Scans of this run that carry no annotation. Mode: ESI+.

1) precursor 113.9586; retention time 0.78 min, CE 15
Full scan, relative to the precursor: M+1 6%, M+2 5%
Mz: [68.980, 82.557]
abundance: [100, 83]

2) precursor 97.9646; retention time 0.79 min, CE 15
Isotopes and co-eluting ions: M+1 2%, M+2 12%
Mz: [85.205]
abundance: [100]

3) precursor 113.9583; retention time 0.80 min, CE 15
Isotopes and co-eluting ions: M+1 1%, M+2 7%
Mz: [60.060, 80.037, 87.109]
abundance: [45, 54, 100]

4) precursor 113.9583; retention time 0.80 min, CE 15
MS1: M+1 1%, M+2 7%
Mz: [72.933]
abundance: [100]

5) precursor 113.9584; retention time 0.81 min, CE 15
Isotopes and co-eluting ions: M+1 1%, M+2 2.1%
Mz: [53.550, 58.595, 62.205, 82.888]
abundance: [95, 100, 36, 33]

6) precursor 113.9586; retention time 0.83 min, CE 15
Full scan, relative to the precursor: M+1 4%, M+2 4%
Mz: [63.755, 70.111, 72.934, 97.655]
abundance: [66, 100, 38, 53]

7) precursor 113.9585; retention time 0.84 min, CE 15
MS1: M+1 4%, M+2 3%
Mz: [53.638, 55.447, 58.627, 88.076, 88.490, 92.565, 104.366]
abundance: [50, 37, 69, 38, 100, 40, 60]

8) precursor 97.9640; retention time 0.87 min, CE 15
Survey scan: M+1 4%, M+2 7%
Mz: [67.725]
abundance: [100]

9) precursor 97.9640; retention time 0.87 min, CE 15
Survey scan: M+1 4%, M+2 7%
Mz: [74.094, 74.932]
abundance: [100, 65]

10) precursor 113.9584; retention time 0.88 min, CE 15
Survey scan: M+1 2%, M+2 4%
Mz: [57.917, 60.709, 69.831, 100.110]
abundance: [14, 15, 13, 100]

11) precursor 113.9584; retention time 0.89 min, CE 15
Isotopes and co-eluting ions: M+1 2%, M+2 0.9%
Mz: [79.368, 91.481, 100.512]
abundance: [100, 54, 51]

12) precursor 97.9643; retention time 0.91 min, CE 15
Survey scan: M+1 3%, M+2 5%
Mz: [64.552, 76.177, 80.063, 84.171, 91.750]
abundance: [57, 73, 100, 87, 100]

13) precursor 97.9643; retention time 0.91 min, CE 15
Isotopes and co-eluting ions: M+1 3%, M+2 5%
Mz: [61.075]
abundance: [100]

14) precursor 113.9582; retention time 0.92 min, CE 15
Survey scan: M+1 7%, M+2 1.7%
Mz: [113.958]
abundance: [100]

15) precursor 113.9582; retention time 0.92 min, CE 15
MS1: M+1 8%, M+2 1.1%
Mz: [55.506, 56.867, 92.368]
abundance: [100, 44, 92]

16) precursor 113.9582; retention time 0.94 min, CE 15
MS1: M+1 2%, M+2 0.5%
Mz: [50.891, 63.610, 74.772, 90.284]
abundance: [53, 56, 100, 45]

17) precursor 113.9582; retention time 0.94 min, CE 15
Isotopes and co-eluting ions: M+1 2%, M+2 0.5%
Mz: [66.680, 113.959]
abundance: [65, 100]

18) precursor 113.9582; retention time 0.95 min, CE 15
Mz: [58.470, 59.078, 68.205, 77.839, 79.048, 103.824, 106.179]
abundance: [100, 21, 38, 22, 45, 48, 37]

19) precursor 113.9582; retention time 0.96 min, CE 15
Mz: [72.933]
abundance: [100]

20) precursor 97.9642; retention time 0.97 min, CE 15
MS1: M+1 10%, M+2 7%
Mz: [51.646, 58.152, 58.633]
abundance: [100, 61, 83]

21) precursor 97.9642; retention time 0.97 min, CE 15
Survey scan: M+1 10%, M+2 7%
Mz: [98.406]
abundance: [100]

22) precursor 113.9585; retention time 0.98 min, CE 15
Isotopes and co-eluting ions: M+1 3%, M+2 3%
Mz: [57.662, 80.970, 88.706, 90.284, 108.807]
abundance: [69, 93, 100, 65, 87]

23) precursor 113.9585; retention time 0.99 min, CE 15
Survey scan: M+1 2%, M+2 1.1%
Mz: [51.024, 53.999, 67.264, 87.388, 91.685]
abundance: [21, 100, 35, 30, 33]

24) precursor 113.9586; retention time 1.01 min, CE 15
Mz: [51.732, 57.806, 60.017, 88.770, 89.907]
abundance: [21, 25, 25, 100, 53]

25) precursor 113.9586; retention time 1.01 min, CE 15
Mz: [114.096]
abundance: [100]

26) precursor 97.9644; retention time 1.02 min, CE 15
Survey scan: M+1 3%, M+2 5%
Mz: [81.274, 89.494]
abundance: [100, 85]

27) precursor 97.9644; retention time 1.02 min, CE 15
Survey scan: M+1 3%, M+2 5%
Mz: [71.533]
abundance: [100]

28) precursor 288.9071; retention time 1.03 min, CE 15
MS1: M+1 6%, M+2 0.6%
Mz: [90.974, 111.962, 127.903, 143.905, 172.887, 203.021, 208.992, 258.191, 283.746]
abundance: [68, 31, 14, 29, 39, 97, 42, 100, 36]

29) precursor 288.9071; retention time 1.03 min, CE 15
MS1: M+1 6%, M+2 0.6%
Mz: [80.946, 112.894, 114.905, 119.078, 156.859, 184.853, 193.876]
abundance: [100, 33, 29, 39, 21, 25, 40]

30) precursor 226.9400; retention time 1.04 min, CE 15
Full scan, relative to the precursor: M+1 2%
Mz: [102.094, 132.897, 146.947, 149.898, 149.909, 178.084]
abundance: [35, 56, 69, 100, 31, 33]

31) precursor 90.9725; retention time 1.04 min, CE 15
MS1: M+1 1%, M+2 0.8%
Mz: [81.215]
abundance: [100]

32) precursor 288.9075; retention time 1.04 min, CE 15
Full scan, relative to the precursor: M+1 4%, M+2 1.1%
Mz: [90.971, 100.927, 116.867, 157.886, 180.871, 208.116, 220.845, 230.892]
abundance: [82, 50, 44, 84, 68, 50, 100, 55]

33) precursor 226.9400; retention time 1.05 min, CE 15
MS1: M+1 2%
Mz: [156.885]
abundance: [100]

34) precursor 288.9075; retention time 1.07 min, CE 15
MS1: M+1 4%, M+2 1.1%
Mz: [101.051, 105.029, 111.889, 128.891, 183.904]
abundance: [44, 100, 56, 68, 56]

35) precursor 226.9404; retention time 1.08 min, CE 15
Mz: [77.016, 121.097, 128.924, 135.080, 146.907, 146.953, 222.860]
abundance: [34, 30, 84, 75, 25, 100, 38]

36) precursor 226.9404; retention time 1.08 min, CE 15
Mz: [74.916, 93.967, 106.898, 109.896, 117.954, 129.911, 130.890, 149.901, 212.857]
abundance: [39, 31, 66, 49, 51, 34, 100, 31, 39]

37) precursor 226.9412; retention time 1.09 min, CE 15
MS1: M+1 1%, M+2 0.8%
Mz: [64.013, 132.900, 133.900, 135.864, 146.187, 148.813, 148.899, 149.898]
abundance: [32, 41, 36, 42, 100, 76, 27, 46]

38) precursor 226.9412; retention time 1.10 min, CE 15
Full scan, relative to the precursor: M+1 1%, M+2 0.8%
Mz: [86.079, 90.971, 158.944, 175.068, 182.068]
abundance: [100, 36, 68, 70, 44]

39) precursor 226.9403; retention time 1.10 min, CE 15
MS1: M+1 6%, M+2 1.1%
Mz: [103.850, 121.012, 126.887, 144.899, 146.950, 148.899, 156.072, 178.856, 185.038]
abundance: [52, 46, 48, 28, 56, 34, 34, 58, 100]

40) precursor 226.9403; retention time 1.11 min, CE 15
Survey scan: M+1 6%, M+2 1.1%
Mz: [72.936, 124.019, 140.905, 146.895, 146.911, 148.903, 150.907, 179.120, 185.093, 190.926, 221.790]
abundance: [44, 31, 20, 19, 21, 31, 19, 100, 28, 32, 60]

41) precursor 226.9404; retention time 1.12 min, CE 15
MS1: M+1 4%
Mz: [93.111, 96.104, 128.902, 149.898, 172.855, 173.059]
abundance: [31, 100, 19, 41, 28, 25]

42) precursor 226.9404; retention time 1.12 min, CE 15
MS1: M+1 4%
Mz: [148.906, 165.770]
abundance: [91, 100]

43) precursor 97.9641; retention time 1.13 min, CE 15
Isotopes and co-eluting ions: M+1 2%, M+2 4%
Mz: [50.362, 55.809, 66.460, 74.490, 76.153]
abundance: [52, 100, 70, 81, 100]

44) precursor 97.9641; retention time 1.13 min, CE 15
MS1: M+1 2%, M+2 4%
Mz: [82.061, 82.460, 92.409]
abundance: [100, 89, 68]

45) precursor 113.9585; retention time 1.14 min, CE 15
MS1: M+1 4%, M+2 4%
Mz: [56.253, 57.742, 67.085, 85.393, 98.086]
abundance: [28, 100, 24, 56, 32]

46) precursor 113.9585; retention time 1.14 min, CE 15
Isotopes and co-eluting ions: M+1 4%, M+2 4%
Mz: [91.053]
abundance: [100]

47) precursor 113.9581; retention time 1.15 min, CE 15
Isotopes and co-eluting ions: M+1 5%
Mz: [53.988, 63.996, 68.980, 72.934, 84.084]
abundance: [76, 30, 100, 58, 32]

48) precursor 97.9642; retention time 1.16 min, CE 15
Mz: [76.956]
abundance: [100]

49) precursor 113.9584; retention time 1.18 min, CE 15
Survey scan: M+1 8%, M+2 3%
Mz: [51.277, 52.256, 65.434, 67.948, 103.467, 106.754]
abundance: [47, 100, 71, 44, 71, 68]

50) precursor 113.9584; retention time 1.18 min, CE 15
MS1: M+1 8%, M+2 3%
Mz: [72.936, 97.162]
abundance: [54, 100]

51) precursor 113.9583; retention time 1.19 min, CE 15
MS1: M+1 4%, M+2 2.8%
Mz: [62.180, 72.933, 87.112]
abundance: [43, 100, 58]

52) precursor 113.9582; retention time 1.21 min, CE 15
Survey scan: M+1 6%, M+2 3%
Mz: [51.691, 71.089, 83.216, 92.132, 93.958, 110.393]
abundance: [49, 24, 100, 29, 24, 69]

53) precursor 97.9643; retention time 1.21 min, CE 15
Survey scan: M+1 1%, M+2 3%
Mz: [59.841, 68.100]
abundance: [99, 100]

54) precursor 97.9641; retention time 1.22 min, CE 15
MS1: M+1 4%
Mz: [86.789]
abundance: [100]

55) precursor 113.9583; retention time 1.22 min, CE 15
Mz: [66.944, 72.935]
abundance: [100, 14]

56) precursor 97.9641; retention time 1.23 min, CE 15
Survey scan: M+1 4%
Mz: [93.885]
abundance: [100]

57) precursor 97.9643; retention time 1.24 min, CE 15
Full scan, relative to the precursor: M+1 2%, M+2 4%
Mz: [70.501, 70.530, 73.671]
abundance: [30, 30, 100]

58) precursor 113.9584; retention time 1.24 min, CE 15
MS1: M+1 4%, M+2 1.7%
Mz: [114.005]
abundance: [100]

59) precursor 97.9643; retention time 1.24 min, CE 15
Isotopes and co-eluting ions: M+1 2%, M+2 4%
Mz: [80.971]
abundance: [100]

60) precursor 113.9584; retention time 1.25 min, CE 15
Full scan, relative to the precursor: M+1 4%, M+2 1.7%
Mz: [72.933]
abundance: [100]

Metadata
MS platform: Waters SYNAPT G2-S
